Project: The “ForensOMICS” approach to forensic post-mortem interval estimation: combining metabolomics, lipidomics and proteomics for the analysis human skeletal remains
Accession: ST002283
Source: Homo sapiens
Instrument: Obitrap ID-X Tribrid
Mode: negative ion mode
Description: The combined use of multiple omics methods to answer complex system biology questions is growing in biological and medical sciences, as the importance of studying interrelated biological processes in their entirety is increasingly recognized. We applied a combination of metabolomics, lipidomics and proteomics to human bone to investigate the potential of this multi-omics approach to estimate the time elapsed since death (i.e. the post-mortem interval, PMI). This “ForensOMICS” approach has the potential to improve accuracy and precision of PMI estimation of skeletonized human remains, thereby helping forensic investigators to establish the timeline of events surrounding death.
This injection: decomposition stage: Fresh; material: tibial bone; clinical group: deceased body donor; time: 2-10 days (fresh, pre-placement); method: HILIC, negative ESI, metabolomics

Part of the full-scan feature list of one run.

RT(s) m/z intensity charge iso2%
592 880.694 1.8e5 - -
593 661.761 6.3e4 - -
593 671.491 5.9e4 - -
593 1077.776 7.8e4 1 -
593 700.522 4.5e4 - -
594 728.639 1.6e5 1 -
594 954.739 1.5e5 - -
594 982.740 1.2e5 - -
594 796.559 1.1e5 - -
594 696.613 8.2e4 1 -
594 640.578 5.4e4 - -
594 732.580 5.3e4 - -
594 718.633 2.0e5 1 19
594 928.723 1.9e5 1 -
594 620.595 1.3e5 1 -
594 705.612 1.3e5 - -
594 706.616 1.1e5 - -
594 1103.791 7.2e4 1 -
594 832.666 6.5e4 - -
594 914.781 5.1e4 - -
594 1065.818 4.1e4 - -
596 1031.806 5.6e4 - -
597 1062.817 1.3e5 1 -
597 1045.699 5.2e4 - -
597 1079.832 4.8e4 - -
600 965.767 4.6e4 - -
600 981.736 1.9e5 - -
600 968.782 1.0e5 - -
600 1022.816 9.1e4 - -
600 1064.824 5.1e4 - -
602 967.778 1.5e5 - -
602 991.784 5.1e4 1 -
602 696.604 4.9e4 - -
602 1061.777 4.2e4 - -
602 394.261 1.0e5 - -
602 768.670 9.3e4 1 -
602 996.801 6.4e4 - -
602 684.604 5.1e4 - -
602 1087.798 4.8e4 1 61
604 738.660 1.7e5 1 -
604 997.786 9.5e4 1 -
604 1024.807 6.3e4 - -
604 971.713 4.7e4 1 -
604 1105.851 3.8e4 - -
605 996.775 5.9e4 - -
606 685.608 4.2e4 - -
606 1023.805 9.6e4 - -
606 893.706 6.1e4 1 -
606 658.589 5.9e4 1 32
607 916.729 4.7e4 - -
608 981.789 1.7e5 1 -
608 702.614 5.6e4 1 32
608 1007.808 1.2e5 1 -
609 941.739 8.8e4 1 -
609 915.726 8.2e4 - -
610 700.599 6.6e4 1 -
611 794.595 1.4e5 - -
611 742.654 8.0e4 1 -
611 719.629 7.6e4 - -
611 634.610 4.7e4 1 -
611 514.891 1.2e5 - -
611 508.874 1.1e5 - -
611 995.769 9.3e4 - -
611 582.878 5.3e4 - -
612 887.719 1.3e5 1 -
612 810.575 4.1e4 - -
612 946.740 2.3e5 - -
612 803.598 6.8e4 1 -
613 993.754 1.1e5 - -
613 927.744 9.5e4 1 -
613 871.677 7.9e4 1 33
614 881.705 2.1e5 1 21
614 943.736 4.4e4 1 -
614 576.861 6.5e4 - -
615 802.584 6.6e4 - -
615 971.754 5.6e4 - -
615 436.875 4.4e4 - -
616 757.461 7.0e4 - -
616 1012.800 5.6e4 - -
617 994.758 7.0e4 - -
617 911.750 7.1e4 1 24
618 676.622 4.9e4 1 -
618 782.685 1.2e5 1 14
620 823.540 8.2e4 - -
620 1039.823 7.8e4 - -
621 1064.834 7.0e4 1 -
621 446.261 5.2e4 - -
622 986.770 2.0e5 - -
622 755.460 2.0e5 1 -
622 406.269 1.9e5 1 -
622 733.582 1.0e5 - -
622 752.675 7.1e4 1 -
622 777.589 7.0e4 - -
622 824.543 5.9e4 - -
622 959.659 5.5e4 - -
622 957.647 4.9e4 - -
622 704.654 4.5e4 1 -
622 1041.829 4.3e4 1 -
622 735.542 4.2e4 - -
622 416.282 1.0e5 - -
